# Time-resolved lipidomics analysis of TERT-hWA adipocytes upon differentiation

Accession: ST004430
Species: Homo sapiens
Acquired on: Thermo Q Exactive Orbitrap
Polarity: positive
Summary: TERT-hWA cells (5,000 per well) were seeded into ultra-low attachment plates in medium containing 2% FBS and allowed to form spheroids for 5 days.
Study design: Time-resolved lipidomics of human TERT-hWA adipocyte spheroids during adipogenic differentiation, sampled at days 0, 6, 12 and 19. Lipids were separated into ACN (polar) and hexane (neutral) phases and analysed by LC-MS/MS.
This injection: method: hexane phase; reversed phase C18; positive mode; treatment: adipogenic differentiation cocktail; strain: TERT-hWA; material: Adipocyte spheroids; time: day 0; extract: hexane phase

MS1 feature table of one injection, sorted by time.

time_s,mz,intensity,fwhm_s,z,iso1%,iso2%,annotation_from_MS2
987,669.5441,3.9e5,21,1,49,-,
987,664.5887,2.3e5,21,1,46,-,
1016,672.6277,4.3e5,16,1,45,-,
1016,650.6458,3.2e5,16,1,46,-,Cer 42:1;O2; C42H83NO3 [M+H]+
1022,737.5742,2.2e5,13,1,50,-,
1027,836.6562,4.3e5,13,1,67,18,
1030,1055.2995,2.0e5,11,1,91,56,
1032,926.6671,1.0e7,13,1,68,24,
1032,931.6222,6.5e6,13,1,65,23,
1032,947.5959,3.5e6,13,1,69,29,
1032,954.6979,3.2e6,13,1,73,26,
1032,940.6823,2.9e5,13,1,71,-,
1032,1010.7607,2.4e5,13,1,87,-,
1032,982.7304,2.0e5,13,-,-,-,
1043,1012.6956,3.3e5,13,1,70,27,
1059,982.7298,2.6e5,21,1,70,26,
1070,393.2992,3.0e5,447,-,-,-,
1107,982.7300,5.8e5,19,1,78,27,
1137,982.7301,3.9e5,16,1,80,23,
1150,1072.7410,1.9e6,16,1,77,34,
1150,1077.6960,5.7e5,16,1,81,39,
1150,731.5986,3.7e5,16,1,57,-,
1150,1093.6701,3.5e5,13,1,68,-,
1150,1100.7716,3.5e5,16,1,74,37,
1158,1128.8037,2.5e5,16,1,79,-,
1163,1130.8189,7.5e5,13,1,80,36,
1179,700.6284,2.2e5,19,1,40,-,
1190,770.8519,2.2e5,913,-,-,-,
1211,255.0591,3.5e5,206,-,-,-,
1217,702.8646,3.0e5,927,-,-,-,
1222,924.8026,2.9e5,19,1,63,-,TG 56:6; C59H102O6 [M+NH4]+
1222,714.6195,2.6e5,16,1,52,-,CE 22:6; C49H76O2 [M+NH4]+
1235,900.8017,6.7e5,21,1,63,-,
1235,905.7572,3.1e5,24,1,62,-,
1241,848.7701,5.7e5,35,1,62,24,TG 50:2; C53H98O6 [M+NH4]+
1241,829.8643,4.9e5,16,1,47,-,
1243,829.7989,9.6e7,16,1,56,17,
1243,834.7535,2.4e7,19,1,55,16,
1243,828.7926,6.1e6,16,-,-,-,
1243,857.8291,5.0e6,16,1,59,18,
1243,850.7273,4.5e6,21,1,55,20,
1243,833.7474,1.6e6,19,-,-,-,
1243,913.8919,1.2e6,16,1,59,21,
1243,843.8130,7.9e5,16,1,51,14,
1243,902.7417,6.9e5,16,1,58,20,
1243,570.5474,6.9e5,16,1,46,-,
1243,899.8766,5.4e5,16,1,78,21,
1243,885.8605,5.1e5,16,1,60,17,
1243,871.8466,4.0e5,16,1,60,-,
1243,849.7207,3.4e5,19,-,-,-,
1243,856.8233,2.9e5,16,-,-,-,
1243,945.8817,2.8e5,16,1,60,-,
1243,523.4725,2.3e5,16,-,-,-,
1246,874.7855,9.8e5,21,1,59,22,
1246,879.7409,3.1e5,32,1,63,21,
1246,822.7547,2.9e5,27,1,64,-,
1251,730.5839,3.9e5,16,1,44,-,
1254,735.5394,2.2e5,16,-,-,-,
1257,690.6191,4.2e5,16,1,53,-,CE 20:4; C47H76O2 [M+NH4]+
1257,369.3519,2.9e5,19,1,34,-,
1259,796.7400,2.6e5,19,1,53,-,
1265,760.8232,2.1e5,1115,-,-,-,
1275,569.4341,4.2e5,101,-,-,-,
1289,902.8186,4.3e6,19,1,65,21,TG 54:3; C57H104O6 [M+NH4]+
1289,907.7740,2.0e6,19,1,64,22,C57H104NaO6+
1289,923.7477,5.4e5,19,1,68,24,
1289,930.8495,2.5e5,13,1,62,-,
1291,810.7550,2.0e5,43,1,47,-,
1294,369.3521,2.6e5,21,1,29,-,
1299,876.8029,2.3e6,19,1,63,19,TG 52:2; C55H102O6 [M+NH4]+
1299,881.7582,1.0e6,19,1,64,20,C55H102O6 [M+Na]+
1299,634.8772,4.4e5,1050,-,-,-,
1299,897.7320,2.7e5,19,1,60,27,
1310,850.7873,1.4e6,16,1,57,18,
1310,855.7425,6.7e5,16,1,55,18,
1326,824.7712,4.2e5,19,1,52,18,
1326,829.7287,2.1e5,16,1,58,-,
1331,890.8183,2.0e5,24,1,61,-,
1339,255.0591,3.7e5,101,-,-,-,
1342,864.8032,2.0e5,24,1,63,-,
1350,430.9145,1.5e6,1133,-,-,-,
1350,319.2248,2.0e5,824,-,-,-,
1353,692.8359,2.9e5,1120,-,-,-,
1353,546.8322,2.2e5,951,-,-,-,
1355,498.9022,9.4e5,948,-,-,-,
1355,388.3428,3.5e5,760,1,32,-,C22H46NO4+
1355,410.8569,3.0e5,1636,-,-,-,
1355,696.6075,2.7e5,29,1,46,-,
1355,703.7100,2.4e5,21,1,54,-,
1358,369.3522,8.8e7,19,1,30,4,C27H45+
1358,675.6788,1.7e7,19,1,51,12,
1358,391.2849,1.1e7,712,1,27,-,
1358,680.6340,2.1e6,21,1,51,14,
1358,1026.9970,1.8e6,19,1,69,35,
1358,674.6726,1.1e6,19,-,-,-,
1358,386.3785,7.0e5,19,1,26,-,
1358,257.2266,3.5e5,16,-,-,-,C19H29+
1358,447.3476,3.0e5,715,1,40,-,
1358,658.6526,2.2e5,13,-,-,-,
1358,287.2736,2.2e5,19,-,-,-,
1358,363.1721,2.2e5,819,-,-,-,
1358,259.2423,2.1e5,13,-,-,-,
1360,904.8338,1.4e6,19,1,65,21,TG 54:2; C57H106O6 [M+NH4]+
1360,371.3161,9.3e5,752,1,25,-,C22H43O4+
1360,419.3163,7.6e5,707,1,30,-,C26H43O4+
1360,556.8609,4.6e5,1187,-,-,-,
1360,668.6354,3.6e5,16,1,38,-,CE 18:1; C45H78O2 [M+NH4]+
1360,284.9105,3.2e5,1303,-,-,-,
1360,403.2333,2.2e5,661,-,-,-,
1360,314.2694,2.0e5,547,-,-,-,
1360,515.8926,2.0e5,814,-,-,-,
1363,566.8897,6.4e5,1096,1,11,-,
1363,354.2857,5.6e5,141,-,-,-,
1363,283.2636,4.6e5,1185,-,-,-,C18H35O2+
1363,624.8484,3.7e5,1181,-,-,-,
1363,478.8447,2.5e5,993,-,-,-,
1363,909.7894,2.3e5,30,1,65,-,
1374,878.8183,1.2e6,16,1,61,19,TG 52:1; C55H104O6 [M+NH4]+
1374,883.7736,3.4e5,19,1,70,23,C55H104O6 [M+Na]+
1374,393.2985,2.4e5,62,1,27,-,
1387,852.8031,4.0e5,19,1,57,18,
1430,906.8527,2.7e5,19,1,60,-,
1443,464.3745,2.7e5,603,-,-,-,
1449,880.8340,2.3e5,19,1,69,-,
1459,255.0591,4.2e5,589,-,-,-,
1608,459.3031,2.0e5,779,-,-,-,
1613,255.1595,3.2e5,720,-,-,-,
1613,318.1915,2.4e5,726,-,-,-,
1619,492.4421,2.9e5,286,-,-,-,
1624,548.5049,4.9e6,648,1,38,8,C35H66NO3+
1624,327.0085,2.8e6,912,-,-,-,
1624,288.9557,5.0e5,483,-,-,-,
1624,306.3007,2.6e5,1137,-,-,-,
1627,279.1595,7.3e6,851,-,-,-,C16H23O4+
1627,273.1851,3.5e5,766,-,-,-,
1629,271.1157,2.1e5,587,-,-,-,
1632,251.1857,6.6e5,1167,-,-,-,C12H27O5+
1635,327.0785,1.3e6,803,-,-,-,
1635,369.1256,7.2e5,787,-,-,-,C21H22O4P+
1635,492.4058,7.0e5,592,1,34,-,C30H54NO4+
1635,393.2900,3.6e5,433,-,-,-,
1635,475.4156,2.3e5,480,-,-,-,
1637,313.1438,3.4e6,806,-,-,-,C19H20O4 [M+H]+
1637,280.1629,1.3e6,845,-,-,-,
1637,478.3901,3.9e5,595,-,-,-,
1637,297.2427,3.5e5,779,-,-,-,
1640,259.1908,5.3e5,878,-,-,-,
1640,378.2492,3.9e5,774,-,-,-,
1643,329.0055,2.7e6,870,-,-,-,
1643,331.0025,8.7e5,872,-,-,-,
1643,264.2538,2.2e5,1041,-,-,-,
1645,545.3403,4.3e5,659,-,-,-,
1648,438.3797,6.2e5,1217,-,-,-,C23H52NO6+
1661,570.4587,3.2e5,1089,-,-,-,C29H64NO9+
1661,363.2533,2.2e5,733,-,-,-,
1664,328.0819,2.8e5,755,-,-,-,
1666,262.9130,2.0e5,321,-,-,-,
1669,286.9586,1.5e6,483,-,-,-,
1669,267.1959,3.1e5,1014,-,-,-,
1672,251.0006,2.3e5,595,-,-,-,
1672,272.1861,2.3e5,816,-,-,-,
1674,399.2298,3.3e5,832,1,29,-,
1682,361.2226,4.5e5,720,-,-,-,Tributyl citrate; C18H32O7 [M+H]+
1685,314.1472,7.2e5,819,-,-,-,
1685,277.1287,5.5e5,979,-,-,-,C12H20O7 [M+H]+
1690,556.4430,2.3e5,1113,-,-,-,
1690,562.3667,2.1e5,763,-,-,-,
1695,526.4325,4.3e5,1169,-,-,-,C27H60NO8+
1709,304.2487,7.3e5,595,-,-,-,
1709,394.3534,5.4e5,1172,-,-,-,C21H48NO5+
1709,331.2028,2.5e5,718,-,-,-,
1709,614.4848,2.3e5,1167,-,-,-,
1714,251.0472,4.7e5,832,-,-,-,
1727,328.0119,3.0e5,782,-,-,-,
1732,267.1724,3.7e5,1172,-,-,-,C12H28O4P+
1738,284.9616,1.5e6,485,-,-,-,C6H12Cl3O4P [M+H]+
1751,271.1462,4.3e5,728,-,-,-,
1751,275.2586,2.9e5,963,-,-,-,
1756,291.2534,2.3e5,1076,-,-,-,
1762,287.2221,4.5e5,587,-,-,-,
1770,308.2800,3.6e5,1161,-,-,-,
1804,269.1364,2.3e5,590,-,-,-,
1833,311.1470,2.0e5,603,-,-,-,
1838,424.3640,3.6e5,1164,-,-,-,
1873,330.0090,2.8e5,787,-,-,-,
1878,342.8692,2.1e5,1301,-,-,-,
1886,364.3426,1.9e5,1167,-,-,-,
1910,313.1930,5.5e5,939,-,-,-,
1918,553.4602,7.0e5,263,-,-,-,
1926,383.2047,7.0e5,1156,-,-,-,C18H32NaO7+
1926,309.2042,2.7e5,584,-,-,-,
1926,330.2197,2.6e5,1239,-,-,-,
1926,348.9906,2.4e5,313,-,-,-,
1926,425.2155,1.9e5,598,-,-,-,
1929,554.4634,2.8e5,257,-,-,-,
1932,289.2741,2.8e5,923,-,-,-,
1934,413.2669,4.1e6,300,-,-,-,
1934,482.4061,5.4e5,1249,-,-,-,C25H56NO7+
1934,336.1291,2.7e5,265,-,-,-,
1937,301.1414,2.4e6,305,-,-,-,
1942,414.2704,1.1e6,294,-,-,-,
1945,441.2984,3.2e5,281,-,-,-,
1945,350.9875,2.3e5,331,-,-,-,
1945,437.8759,2.0e5,987,-,-,-,
1947,429.2408,3.8e5,236,-,-,-,
1947,393.2983,3.0e5,218,1,30,-,
1950,569.4341,4.4e5,202,-,-,-,
1950,302.1449,4.3e5,305,-,-,-,
1950,379.9171,3.1e5,257,-,-,-,
1950,311.9295,2.3e5,271,-,-,-,
1953,335.1257,1.2e6,279,-,-,-,
1953,420.8856,9.6e5,223,1,6,33,
1953,352.8980,8.3e5,1314,-,-,-,
1953,340.9292,5.2e5,419,1,16,-,
1953,408.9169,4.0e5,281,-,-,-,
1953,272.9418,3.8e5,432,-,-,-,
1953,447.9048,3.6e5,199,-,-,-,
1953,326.3786,3.0e5,1017,1,26,-,
1953,515.8925,2.8e5,136,-,-,-,
1953,269.2096,2.0e5,1097,-,-,-,
1955,488.8733,8.2e5,194,1,7,33,
1955,556.8608,6.8e5,130,-,-,-,
1955,273.1677,6.7e5,294,1,11,-,
1955,624.8483,6.2e5,83,-,-,-,
1955,692.8358,5.2e5,40,-,-,-,
1955,299.1106,5.1e5,350,-,-,-,
1955,760.8231,4.2e5,21,-,-,-,
1955,476.9046,3.6e5,233,1,19,-,
1955,828.8106,3.2e5,16,-,-,-,
1955,544.8922,3.0e5,69,1,24,-,
1955,354.8949,2.8e5,255,-,-,-,
1955,765.8376,2.7e5,11,-,-,-,
1955,896.7973,2.5e5,16,-,-,-,
1955,901.8126,2.3e5,11,-,-,-,
1955,583.8799,2.2e5,112,-,-,-,
1955,612.8795,2.2e5,66,-,-,-,
1955,697.8506,2.1e5,11,-,-,-,
1955,964.7853,2.0e5,13,-,-,-,
1955,558.8578,2.0e5,138,-,-,-,
1955,626.8454,2.0e5,53,-,-,-,
1958,362.9267,1.6e7,11,1,6,2,
1958,430.9145,1.6e7,11,1,6,3,
1958,498.9020,1.2e7,11,1,8,3,
1958,566.8896,8.6e6,11,1,9,4,
1958,294.9393,7.9e6,11,1,5,-,
1958,634.8770,7.1e6,11,1,11,4,
1958,702.8645,6.0e6,11,1,12,3,
1958,770.8519,5.1e6,11,1,11,2,
1958,838.8393,3.6e6,11,1,16,3,
1958,906.8269,2.8e6,11,1,15,5,
1958,974.8146,1.9e6,11,1,19,-,
1958,736.8582,1.4e6,11,1,9,-,
1958,804.8456,1.4e6,8,-,-,-,
1958,1042.8021,1.2e6,11,1,26,-,
1958,668.8710,1.2e6,11,1,5,-,
1958,872.8332,1.0e6,8,-,-,-,
1958,1110.7900,9.9e5,11,1,16,-,
1958,940.8208,8.1e5,8,1,21,-,
1958,1178.7775,6.7e5,11,-,-,-,
1958,1008.8084,5.2e5,8,-,-,-,
1958,771.3538,4.8e5,8,2,117,-,
1958,1076.7964,4.8e5,8,-,-,-,
1958,600.8834,4.3e5,8,-,-,-,
1958,805.3471,3.9e5,8,-,-,-,
1958,907.3285,3.7e5,8,2,110,-,
1958,839.3411,3.5e5,8,-,-,-,
1958,737.3599,3.2e5,8,-,-,-,
1958,703.3659,2.8e5,8,-,-,-,
1958,833.8257,2.8e5,11,-,-,-,
1958,1144.7834,2.8e5,8,-,-,-,
1958,873.3346,2.7e5,8,-,-,-,
1958,975.3165,2.7e5,8,2,134,-,
1958,669.3724,2.7e5,8,-,-,-,
1958,731.8441,2.6e5,11,-,-,-,
1958,941.3228,2.5e5,8,2,69,-,
1958,799.8313,2.4e5,11,-,-,-,
1958,317.1153,2.3e5,69,-,-,-,
1958,1009.3100,2.1e5,8,-,-,-,
1958,257.1362,2.0e5,13,-,-,-,
1961,300.8957,8.8e5,11,-,-,-,
1961,446.8884,8.5e5,11,-,-,-,
1961,378.9007,8.4e5,11,-,-,-,
1961,368.8831,7.6e5,11,-,-,-,
1961,436.8709,6.4e5,11,-,-,-,
1961,514.8762,6.3e5,11,-,-,-,
1961,504.8588,5.2e5,11,-,-,-,
1961,310.9131,4.8e5,11,-,-,-,
1961,582.8635,4.8e5,11,-,-,-,
1961,324.2173,4.0e5,19,1,16,-,
1961,351.0997,3.6e5,21,1,17,-,
1961,572.8467,3.6e5,24,-,-,-,
1961,650.8509,3.5e5,11,-,-,-,
1961,640.8339,3.4e5,11,-,-,-,
1961,778.8391,2.9e5,11,-,-,-,
1961,786.8260,2.7e5,13,-,-,-,
1961,776.8078,2.7e5,19,-,-,-,
1961,708.8213,2.6e5,22,-,-,-,
1961,718.8386,2.6e5,13,-,-,-,
1961,812.8327,2.6e5,13,2,54,-,
1961,846.8268,2.4e5,8,-,-,-,
1961,880.8201,2.4e5,13,-,-,-,
1961,744.8452,2.3e5,13,2,47,-,
1961,844.7943,2.1e5,19,-,-,-,
1966,271.0332,2.0e5,27,-,-,-,
